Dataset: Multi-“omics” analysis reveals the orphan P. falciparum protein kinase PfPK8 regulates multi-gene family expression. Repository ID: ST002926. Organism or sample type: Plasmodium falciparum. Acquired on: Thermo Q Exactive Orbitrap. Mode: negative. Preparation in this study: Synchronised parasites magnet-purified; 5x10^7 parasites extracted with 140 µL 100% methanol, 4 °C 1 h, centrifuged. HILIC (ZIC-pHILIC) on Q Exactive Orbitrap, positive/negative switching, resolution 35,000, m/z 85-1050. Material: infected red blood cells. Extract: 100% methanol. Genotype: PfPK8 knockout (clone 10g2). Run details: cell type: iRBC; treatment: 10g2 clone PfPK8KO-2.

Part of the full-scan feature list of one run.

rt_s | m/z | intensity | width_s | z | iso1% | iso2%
1008 | 158.944 | 6.7e4 | 47 | - | - | -
1008 | 152.927 | 5.8e4 | 49 | - | - | -
1009 | 523.055 | 4.9e5 | 12 | 1 | 18 | 13
1009 | 447.063 | 1.4e5 | 12 | 1 | 22 | -
1009 | 744.084 | 9.4e4 | 14 | 1 | 23 | -
1009 | 598.211 | 7.8e4 | 14 | 1 | 28 | -
1009 | 643.013 | 7.0e4 | 11 | 1 | 19 | -
1009 | 96.977 | 5.7e4 | 31 | - | - | -
1009 | 515.330 | 5.5e4 | 43 | - | - | -
1009 | 370.055 | 5.1e4 | 12 | - | - | -
1010 | 360.049 | 5.7e4 | 14 | - | - | -
1011 | 88.988 | 1.1e5 | 9 | - | - | -
1013 | 275.089 | 3.1e5 | 11 | 1 | 11 | -
1013 | 236.024 | 9.3e4 | 12 | - | - | -
1014 | 243.062 | 2.0e5 | 10 | - | - | -
1014 | 505.160 | 5.0e4 | 9 | - | - | -
1015 | 98.956 | 9.2e4 | 9 | - | - | -
1015 | 283.055 | 6.7e4 | 13 | - | - | -
1016 | 112.977 | 1.9e5 | 14 | - | - | -
1016 | 359.040 | 1.7e5 | 11 | - | - | -
1016 | 299.017 | 1.3e5 | 12 | - | - | -
1016 | 201.038 | 1.0e5 | 12 | - | - | -
1016 | 112.996 | 1.0e5 | 10 | - | - | -
1016 | 229.083 | 6.8e4 | 13 | - | - | -
1016 | 235.013 | 5.1e4 | 10 | - | - | -
1017 | 277.035 | 2.2e5 | 11 | - | - | -
1018 | 469.186 | 8.8e4 | 23 | 1 | 20 | -
1018 | 161.046 | 8.6e4 | 16 | - | - | -
1018 | 378.977 | 7.3e4 | 9 | - | - | -
1018 | 519.052 | 6.3e4 | 8 | - | - | -
1018 | 526.173 | 6.0e4 | 13 | 1 | 29 | -
1018 | 476.954 | 5.6e4 | 11 | - | - | -
1019 | 281.005 | 1.1e5 | 12 | - | - | -
1019 | 219.036 | 7.5e4 | 12 | - | - | -
1019 | 282.952 | 6.9e4 | 15 | - | - | -
1019 | 263.039 | 6.6e4 | 11 | - | - | -
1019 | 277.021 | 5.0e4 | 9 | - | - | -
1020 | 483.203 | 1.2e5 | 26 | - | - | -
1020 | 507.087 | 7.0e4 | 9 | - | - | -
1020 | 165.040 | 4.7e4 | 100 | - | - | -
1021 | 229.047 | 4.4e5 | 12 | 1 | 8 | -
1021 | 98.956 | 1.2e5 | 9 | - | - | -
1021 | 269.039 | 9.8e4 | 12 | - | - | -
1023 | 345.023 | 4.2e5 | 11 | 1 | 10 | -
1023 | 367.007 | 5.8e4 | 10 | - | - | -
1024 | 777.468 | 9.2e4 | 41 | - | - | -
1024 | 217.119 | 2.5e5 | 13 | 1 | 12 | -
1024 | 112.977 | 1.9e5 | 12 | - | - | -
1026 | 89.024 | 1.8e5 | 14 | - | - | -
1026 | 393.109 | 1.1e5 | 11 | 1 | 20 | -
1026 | 304.079 | 7.1e4 | 13 | 1 | 16 | -
1026 | 361.100 | 5.7e4 | 14 | - | - | -
1028 | 807.089 | 1.3e5 | 13 | 1 | 27 | 26
1028 | 655.107 | 6.7e4 | 15 | - | - | -
1028 | 96.966 | 6.6e4 | 11 | - | - | -
1028 | 731.098 | 3.5e5 | 14 | 1 | 30 | 22
1028 | 829.071 | 1.4e5 | 15 | - | - | -
1028 | 96.953 | 5.1e4 | 3 | - | - | -
1029 | 649.099 | 1.1e5 | 12 | 1 | 30 | 20
1029 | 753.078 | 8.2e4 | 15 | - | - | -
1029 | 720.108 | 4.9e4 | 9 | 2 | 79 | -
1030 | 166.975 | 4.5e5 | 12 | 1 | 3 | -
1030 | 633.126 | 4.5e5 | 14 | 1 | 27 | 15
1030 | 264.942 | 2.4e5 | 13 | - | - | -
1030 | 747.071 | 9.3e4 | 13 | - | - | -
1030 | 851.052 | 5.1e4 | 16 | - | - | -
1031 | 112.993 | 1.8e5 | 20 | - | - | -
1031 | 611.249 | 5.7e4 | 12 | - | - | -
1033 | 88.988 | 2.1e5 | 10 | - | - | -
1033 | 588.075 | 6.5e4 | 12 | 1 | 13 | -
1035 | 98.967 | 6.1e4 | 78 | - | - | -
1037 | 541.324 | 5.0e4 | 15 | - | - | -
1038 | 554.123 | 6.6e4 | 11 | 1 | 22 | -
1038 | 232.893 | 5.1e4 | 19 | - | - | -
1038 | 122.968 | 4.8e4 | 21 | - | - | -
1039 | 275.018 | 7.9e4 | 14 | - | - | -
1040 | 186.965 | 5.6e4 | 16 | - | - | -
1041 | 88.988 | 2.6e5 | 13 | - | - | -
1042 | 173.009 | 3.9e5 | 13 | 1 | 7 | -
1042 | 129.019 | 1.1e5 | 14 | - | - | -
1042 | 314.896 | 7.0e4 | 17 | - | - | -
1043 | 112.977 | 1.8e5 | 14 | - | - | -
1045 | 216.919 | 3.2e5 | 117 | - | - | -
1045 | 482.961 | 1.3e5 | 34 | 1 | 16 | -
1045 | 404.044 | 5.3e4 | 61 | - | - | -
1048 | 88.988 | 2.4e5 | 8 | - | - | -
1050 | 388.935 | 2.0e5 | 10 | - | - | -
1050 | 218.905 | 1.9e5 | 16 | - | - | -
1050 | 174.938 | 8.9e4 | 22 | - | - | -
1050 | 98.964 | 6.8e4 | 9 | - | - | -
1050 | 194.957 | 5.4e4 | 12 | - | - | -
1050 | 232.874 | 5.1e4 | 14 | - | - | -
1051 | 314.877 | 4.3e5 | 11 | - | - | -
1051 | 98.956 | 3.9e5 | 11 | - | - | -
1051 | 290.968 | 2.6e5 | 12 | - | - | -
1051 | 112.994 | 1.9e5 | 24 | - | - | -
1051 | 314.863 | 1.4e5 | 10 | 1 | 21 | 29
1051 | 308.047 | 7.7e4 | 23 | - | - | -
1051 | 450.801 | 7.7e4 | 13 | - | - | -
1052 | 232.883 | 3.5e5 | 16 | - | - | -
1052 | 89.024 | 1.8e5 | 56 | - | - | -
1052 | 195.926 | 1.7e5 | 11 | - | - | -
1052 | 136.940 | 1.6e5 | 24 | - | - | -
1052 | 434.827 | 1.0e5 | 11 | - | - | -
1052 | 352.832 | 1.0e5 | 14 | - | - | -
1052 | 330.851 | 9.8e4 | 13 | - | - | -
1052 | 292.894 | 8.4e4 | 8 | - | - | -
1052 | 532.796 | 5.6e4 | 7 | - | - | -
1053 | 336.858 | 2.6e5 | 13 | - | - | -
1053 | 196.932 | 2.3e5 | 12 | - | - | -
1053 | 138.971 | 1.6e5 | 15 | - | - | -
1053 | 134.916 | 1.2e5 | 41 | - | - | -
1053 | 216.897 | 1.2e5 | 15 | 1 | 19 | 25
1053 | 412.843 | 1.1e5 | 12 | - | - | -
1053 | 176.917 | 1.1e5 | 11 | - | - | -
1053 | 238.891 | 8.8e4 | 24 | - | - | -
1053 | 456.809 | 7.3e4 | 14 | - | - | -
1053 | 450.796 | 6.8e4 | 11 | - | - | -
1053 | 97.959 | 6.6e4 | 14 | - | - | -
1053 | 428.818 | 5.4e4 | 10 | - | - | -
1054 | 194.909 | 1.8e5 | 15 | - | - | -
1054 | 96.954 | 1.6e5 | 15 | - | - | -
1054 | 152.918 | 9.5e4 | 25 | - | - | -
1054 | 154.966 | 8.2e4 | 67 | - | - | -
1054 | 194.951 | 7.3e4 | 8 | - | - | -
1054 | 316.874 | 5.6e4 | 12 | - | - | -
1054 | 234.880 | 5.2e4 | 16 | - | - | -
1054 | 406.015 | 4.9e4 | 14 | - | - | -
1054 | 238.878 | 4.7e4 | 18 | - | - | -
1057 | 187.098 | 5.3e4 | 367 | - | - | -
1058 | 112.977 | 1.9e5 | 16 | - | - | -
1058 | 180.943 | 5.9e4 | 24 | - | - | -
1059 | 288.987 | 2.8e5 | 10 | 1 | 10 | 5
1059 | 345.214 | 1.7e5 | 14 | - | - | -
1059 | 158.935 | 9.9e4 | 278 | - | - | -
1061 | 212.989 | 6.2e4 | 14 | 1 | 13 | -
1062 | 112.978 | 1.7e5 | 11 | - | - | -
1062 | 310.968 | 1.1e5 | 11 | 1 | 7 | -
1062 | 452.029 | 9.1e4 | 12 | 1 | 18 | -
1062 | 213.001 | 9.0e4 | 15 | - | - | -
1063 | 111.009 | 1.7e5 | 14 | - | - | -
1063 | 87.008 | 6.8e4 | 15 | - | - | -
1064 | 474.011 | 1.1e5 | 12 | 1 | 16 | -
1064 | 376.044 | 9.7e4 | 12 | - | - | -
1064 | 230.999 | 5.8e4 | 14 | 1 | 13 | -
1065 | 112.994 | 2.0e5 | 6 | - | - | -
1065 | 191.038 | 1.8e5 | 11 | - | - | -
1065 | 112.975 | 1.1e5 | 4 | - | - | -
1065 | 190.997 | 9.5e4 | 6 | - | - | -
1065 | 314.895 | 5.5e4 | 43 | - | - | -
1069 | 604.070 | 4.7e5 | 12 | 1 | 21 | -
1070 | 112.977 | 1.8e5 | 12 | - | - | -
1070 | 112.996 | 1.1e5 | 9 | - | - | -
1070 | 191.001 | 8.2e4 | 4 | - | - | -
1070 | 96.962 | 7.6e4 | 4 | - | - | -
1070 | 702.040 | 6.4e4 | 14 | 1 | 29 | -
1070 | 191.043 | 5.4e4 | 3 | - | - | -
1070 | 203.104 | 2.0e5 | 12 | 1 | 8 | -
1072 | 474.195 | 5.3e4 | 12 | 1 | 30 | -
1073 | 216.928 | 1.1e5 | 116 | - | - | -
1073 | 317.147 | 6.9e4 | 14 | - | - | -
1074 | 304.079 | 1.4e5 | 13 | 1 | 12 | -
1075 | 462.067 | 3.2e5 | 14 | 1 | 14 | 2
1075 | 88.988 | 1.2e5 | 7 | - | - | -
1075 | 230.530 | 7.5e4 | 14 | 2 | 22 | -
1075 | 402.046 | 6.4e4 | 12 | - | - | -
1075 | 238.900 | 6.0e4 | 111 | - | - | -
1075 | 560.037 | 5.8e4 | 15 | 1 | 22 | -
1075 | 484.049 | 5.1e4 | 14 | - | - | -
1078 | 112.974 | 1.0e5 | 4 | - | - | -
1078 | 174.947 | 4.9e4 | 115 | - | - | -
1079 | 132.868 | 5.3e4 | 24 | - | - | -
1083 | 118.951 | 1.1e5 | 213 | - | - | -
1083 | 88.988 | 1.1e5 | 8 | - | - | -
1084 | 260.125 | 7.6e4 | 11 | - | - | -
1084 | 277.142 | 6.0e4 | 48 | - | - | -
1086 | 372.222 | 5.1e4 | 226 | - | - | -
1087 | 520.056 | 7.5e4 | 10 | 1 | 19 | -
1087 | 444.070 | 7.3e4 | 11 | - | - | -
1089 | 112.977 | 1.6e5 | 17 | - | - | -
1091 | 464.098 | 1.3e5 | 10 | 1 | 14 | -
1092 | 112.996 | 1.5e5 | 4 | - | - | -
1092 | 302.147 | 1.1e5 | 12 | - | - | -
1092 | 88.988 | 1.0e5 | 13 | - | - | -
1095 | 274.141 | 1.0e5 | 12 | 1 | 13 | -
1096 | 112.993 | 1.7e5 | 12 | - | - | -
1097 | 390.115 | 7.4e4 | 13 | 1 | 17 | -
1097 | 98.967 | 5.7e4 | 18 | - | - | -
1099 | 112.977 | 1.7e5 | 8 | - | - | -
1100 | 136.962 | 9.8e4 | 202 | - | - | -
1102 | 320.978 | 2.4e5 | 12 | 1 | 8 | -
1102 | 88.988 | 7.5e4 | 18 | - | - | -
1102 | 376.100 | 5.5e4 | 14 | - | - | -
1102 | 418.951 | 5.4e4 | 12 | - | - | -
1103 | 342.961 | 5.1e4 | 10 | - | - | -
1104 | 112.994 | 1.7e5 | 11 | - | - | -
1104 | 504.159 | 6.5e4 | 12 | 1 | 23 | -
1107 | 112.997 | 9.1e4 | 5 | - | - | -
1113 | 579.027 | 7.8e4 | 12 | 1 | 21 | -
1114 | 112.977 | 1.6e5 | 13 | - | - | -
1114 | 112.992 | 1.1e5 | 4 | - | - | -
1114 | 180.952 | 6.4e4 | 166 | - | - | -
1114 | 112.997 | 5.6e4 | 6 | - | - | -
1118 | 112.994 | 2.1e5 | 4 | - | - | -
1120 | 89.024 | 1.8e5 | 54 | - | - | -
1121 | 112.978 | 1.2e5 | 4 | - | - | -
1125 | 112.994 | 2.1e5 | 4 | - | - | -
1133 | 112.978 | 1.6e5 | 12 | - | - | -
1138 | 158.944 | 1.1e5 | 204 | - | - | -
1140 | 640.379 | 1.3e5 | 27 | - | - | -
1141 | 166.054 | 3.0e5 | 333 | 1 | 7 | -
1141 | 112.994 | 1.7e5 | 25 | - | - | -
1141 | 90.971 | 1.1e5 | 86 | - | - | -
1144 | 112.979 | 1.2e5 | 7 | - | - | -
1144 | 174.918 | 5.0e4 | 186 | - | - | -
1151 | 224.916 | 5.0e4 | 173 | - | - | -
1152 | 112.977 | 2.0e5 | 8 | - | - | -
1152 | 112.996 | 1.0e5 | 7 | - | - | -
1154 | 98.967 | 5.9e4 | 21 | - | - | -
1159 | 112.993 | 1.5e5 | 8 | - | - | -
1162 | 90.971 | 1.1e5 | 17 | - | - | -
1170 | 226.165 | 9.0e4 | 230 | - | - | -
1171 | 320.062 | 1.5e5 | 12 | 1 | 15 | -
1173 | 109.004 | 2.9e5 | 103 | - | - | -
1173 | 103.015 | 7.6e4 | 614 | - | - | -
1174 | 112.994 | 1.7e5 | 6 | - | - | -
1175 | 112.979 | 1.2e5 | 5 | - | - | -
1175 | 193.072 | 4.8e4 | 509 | - | - | -
1176 | 370.234 | 8.3e4 | 221 | - | - | -
1177 | 399.250 | 1.0e5 | 187 | - | - | -
1179 | 740.499 | 2.4e5 | 202 | 1 | 33 | -
1179 | 489.304 | 1.1e5 | 120 | - | - | -
1179 | 369.251 | 7.9e4 | 212 | - | - | -
1179 | 98.967 | 6.0e4 | 25 | - | - | -
1179 | 242.140 | 5.6e4 | 239 | - | - | -
1179 | 679.503 | 5.3e4 | 206 | - | - | -
1180 | 241.156 | 1.5e5 | 198 | - | - | -
1181 | 386.238 | 1.0e5 | 337 | - | - | -
1182 | 112.994 | 1.1e5 | 14 | - | - | -
1183 | 90.971 | 1.1e5 | 35 | - | - | -
1185 | 112.977 | 1.9e5 | 5 | - | - | -
1187 | 487.306 | 3.1e5 | 136 | 1 | 26 | -
1187 | 713.474 | 9.4e4 | 143 | - | - | -
1188 | 143.083 | 1.4e5 | 248 | - | - | -
1188 | 98.967 | 5.5e4 | 14 | - | - | -
1192 | 160.949 | 8.1e4 | 351 | - | - | -
1193 | 112.976 | 1.2e5 | 9 | - | - | -
1197 | 112.995 | 9.4e4 | 5 | - | - | -
1197 | 112.978 | 9.0e4 | 7 | - | - | -
1200 | 112.994 | 1.9e5 | 15 | - | - | -
1200 | 112.975 | 8.7e4 | 6 | - | - | -
1201 | 112.979 | 1.3e5 | 11 | - | - | -
1202 | 90.971 | 1.2e5 | 27 | - | - | -
1202 | 184.968 | 7.7e4 | 268 | - | - | -
1203 | 111.020 | 2.9e5 | 226 | - | - | -
1203 | 281.108 | 2.3e5 | 37 | - | - | -
1203 | 263.097 | 1.4e5 | 36 | 1 | 16 | -
1203 | 473.312 | 5.2e4 | 166 | - | - | -
1203 | 303.091 | 4.9e4 | 25 | - | - | -
1205 | 116.960 | 1.4e5 | 356 | - | - | -
1208 | 112.994 | 2.1e5 | 4 | - | - | -
1211 | 112.978 | 1.3e5 | 7 | - | - | -
1215 | 112.994 | 1.7e5 | 7 | - | - | -
1217 | 138.942 | 5.1e4 | 174 | - | - | -
1218 | 188.939 | 7.1e4 | 251 | - | - | -
1219 | 112.977 | 1.7e5 | 7 | - | - | -
1225 | 122.968 | 1.1e5 | 276 | - | - | -
1225 | 98.967 | 5.0e4 | 9 | - | - | -
1226 | 204.913 | 7.0e4 | 254 | - | - | -
1226 | 140.978 | 6.6e4 | 266 | - | - | -
1227 | 112.993 | 1.5e5 | 13 | - | - | -
1234 | 98.967 | 4.9e4 | 7 | - | - | -
1235 | 112.994 | 1.7e5 | 10 | - | - | -
1239 | 196.976 | 7.5e4 | 12 | - | - | -
1240 | 90.971 | 1.3e5 | 16 | - | - | -
1242 | 112.993 | 1.5e5 | 33 | - | - | -
1242 | 98.967 | 5.0e4 | 5 | - | - | -
1249 | 112.975 | 1.0e5 | 7 | - | - | -
1260 | 112.977 | 1.8e5 | 19 | - | - | -
1261 | 112.975 | 9.0e4 | 16 | - | - | -
1262 | 90.971 | 1.4e5 | 22 | - | - | -
1267 | 405.126 | 6.2e4 | 30 | 1 | 18 | -
1268 | 112.997 | 9.4e4 | 9 | - | - | -
1271 | 112.994 | 1.7e5 | 27 | - | - | -
1271 | 239.102 | 6.9e4 | 32 | - | - | -
1272 | 308.155 | 9.8e4 | 32 | - | - | -
1274 | 201.136 | 9.4e4 | 14 | 1 | 8 | -
1276 | 238.891 | 2.6e5 | 12 | - | - | -
1276 | 260.872 | 4.8e4 | 13 | - | - | -
1278 | 112.979 | 9.0e4 | 14 | - | - | -
1280 | 90.971 | 1.5e5 | 33 | - | - | -
1284 | 112.993 | 1.4e5 | 22 | - | - | -
1287 | 111.020 | 2.6e5 | 17 | - | - | -
1287 | 112.977 | 1.7e5 | 15 | - | - | -
1288 | 187.145 | 6.8e4 | 11 | - | - | -
1289 | 249.146 | 2.2e5 | 12 | - | - | -
1289 | 128.072 | 9.0e4 | 14 | - | - | -
1291 | 111.020 | 2.9e5 | 16 | - | - | -
1292 | 112.999 | 4.8e4 | 14 | - | - | -
1294 | 112.994 | 1.8e5 | 9 | - | - | -
1297 | 89.024 | 1.9e5 | 158 | - | - | -
1298 | 112.977 | 1.4e5 | 14 | - | - | -
1300 | 98.967 | 4.8e4 | 12 | - | - | -
1302 | 112.994 | 1.8e5 | 13 | - | - | -
1302 | 90.971 | 1.5e5 | 8 | - | - | -
1302 | 176.933 | 7.0e4 | 151 | - | - | -
1303 | 116.929 | 9.3e4 | 45 | - | - | -
1310 | 96.960 | 3.9e5 | 5 | - | - | -
1316 | 112.994 | 1.8e5 | 11 | - | - | -
1317 | 96.960 | 3.2e5 | 11 | - | - | -
1317 | 112.972 | 5.0e4 | 5 | - | - | -
1320 | 131.083 | 1.2e5 | 14 | 1 | 7 | -
1320 | 189.073 | 8.0e4 | 14 | 1 | 15 | 18
1321 | 96.969 | 4.8e5 | 11 | - | - | -
1321 | 89.024 | 2.1e5 | 21 | - | - | -
1328 | 96.969 | 4.7e5 | 5 | - | - | -
1328 | 140.966 | 1.7e5 | 206 | - | - | -
1328 | 148.962 | 7.8e4 | 87 | - | - | -
1328 | 158.976 | 5.3e4 | 139 | - | - | -
1329 | 222.915 | 6.5e4 | 151 | - | - | -
1331 | 112.979 | 1.2e5 | 30 | - | - | -
1332 | 112.993 | 1.6e5 | 17 | - | - | -
1336 | 132.984 | 7.5e4 | 85 | - | - | -
1338 | 89.024 | 2.3e5 | 14 | - | - | -
1338 | 112.972 | 4.9e4 | 11 | - | - | -
1339 | 112.997 | 1.2e5 | 14 | - | - | -
1340 | 98.967 | 5.1e4 | 6 | - | - | -
1341 | 96.960 | 2.7e5 | 4 | - | - | -
1343 | 112.977 | 2.0e5 | 13 | - | - | -
1343 | 180.958 | 9.3e4 | 156 | - | - | -
1343 | 176.942 | 9.3e4 | 252 | - | - | -
1345 | 156.944 | 1.4e5 | 177 | - | - | -
1347 | 96.969 | 4.8e5 | 13 | - | - | -
1347 | 136.949 | 1.3e5 | 288 | - | - | -
1347 | 152.927 | 7.5e4 | 296 | - | - | -
1348 | 192.919 | 5.0e4 | 268 | - | - | -
1351 | 112.994 | 1.6e5 | 7 | - | - | -
1351 | 112.979 | 1.4e5 | 6 | - | - | -
1352 | 96.960 | 2.9e5 | 6 | - | - | -
1354 | 98.967 | 5.3e4 | 15 | - | - | -
1355 | 285.037 | 5.4e4 | 23 | - | - | -
1357 | 96.960 | 2.7e5 | 4 | - | - | -
1357 | 265.046 | 9.7e4 | 19 | - | - | -
1357 | 204.090 | 6.6e4 | 21 | - | - | -
1357 | 112.973 | 5.0e4 | 22 | - | - | -
1358 | 245.055 | 4.9e4 | 14 | - | - | -
1359 | 219.066 | 1.9e5 | 17 | - | - | -
1359 | 489.304 | 5.6e4 | 22 | - | - | -
1359 | 488.309 | 5.3e4 | 20 | - | - | -
1359 | 269.073 | 5.0e4 | 15 | - | - | -
1360 | 96.960 | 3.6e5 | 5 | - | - | -
1360 | 185.091 | 3.3e5 | 13 | 1 | 7 | -
1360 | 181.072 | 2.7e5 | 24 | - | - | -
1360 | 265.057 | 2.3e5 | 16 | - | - | -
1360 | 313.186 | 1.9e5 | 10 | 1 | 15 | -
1360 | 164.035 | 1.9e5 | 51 | - | - | -
1360 | 740.497 | 1.6e5 | 21 | 1 | 36 | 9
1360 | 229.081 | 1.5e5 | 14 | - | - | -
1360 | 371.177 | 1.1e5 | 12 | 1 | 28 | 15
1360 | 347.161 | 9.7e4 | 11 | 1 | 17 | -
1360 | 411.148 | 8.9e4 | 12 | 1 | 30 | -
1361 | 203.089 | 4.4e5 | 20 | - | - | -
1361 | 331.184 | 3.3e5 | 12 | 1 | 27 | 15
1361 | 89.024 | 2.4e5 | 27 | - | - | -
1361 | 205.086 | 5.9e4 | 22 | - | - | -
1361 | 459.279 | 5.9e4 | 9 | 1 | 36 | -
1361 | 413.133 | 4.9e4 | 13 | 1 | 25 | -
1361 | 353.178 | 4.8e4 | 10 | - | - | -
1362 | 370.235 | 9.1e4 | 22 | - | - | -
1362 | 327.177 | 6.3e4 | 14 | - | - | -
1363 | 514.326 | 3.0e5 | 23 | - | - | -
1363 | 257.151 | 1.2e5 | 21 | - | - | -
1363 | 713.474 | 8.7e4 | 19 | - | - | -
1363 | 369.251 | 6.2e4 | 16 | 1 | 20 | -
1363 | 91.022 | 5.5e4 | 335 | - | - | -
1367 | 243.082 | 1.1e5 | 23 | - | - | -
1370 | 112.977 | 2.0e5 | 4 | - | - | -
1373 | 112.993 | 1.9e5 | 18 | - | - | -
1373 | 112.975 | 9.2e4 | 6 | - | - | -
1374 | 96.960 | 2.7e5 | 12 | - | - | -
1376 | 96.969 | 4.6e5 | 21 | - | - | -
1379 | 156.908 | 5.4e4 | 34 | - | - | -
1382 | 222.915 | 5.5e4 | 38 | - | - | -
1384 | 158.944 | 4.9e4 | 42 | - | - | -
1385 | 90.971 | 1.5e5 | 8 | - | - | -
1387 | 112.999 | 6.2e4 | 9 | - | - | -
1389 | 96.960 | 2.6e5 | 16 | - | - | -
1389 | 89.024 | 2.3e5 | 9 | - | - | -
1389 | 90.971 | 1.6e5 | 7 | - | - | -
1389 | 140.966 | 1.4e5 | 45 | - | - | -
1390 | 112.977 | 1.7e5 | 18 | - | - | -
1390 | 136.949 | 9.8e4 | 41 | 1 | 16 | -
1390 | 180.958 | 7.9e4 | 41 | - | - | -
1390 | 136.940 | 7.1e4 | 41 | - | - | -
1390 | 152.927 | 6.0e4 | 43 | - | - | -
1397 | 176.942 | 7.9e4 | 40 | - | - | -
1397 | 112.998 | 7.3e4 | 23 | - | - | -
1397 | 132.984 | 6.6e4 | 40 | - | - | -
1397 | 204.913 | 5.1e4 | 41 | - | - | -
1398 | 89.024 | 2.1e5 | 8 | - | - | -
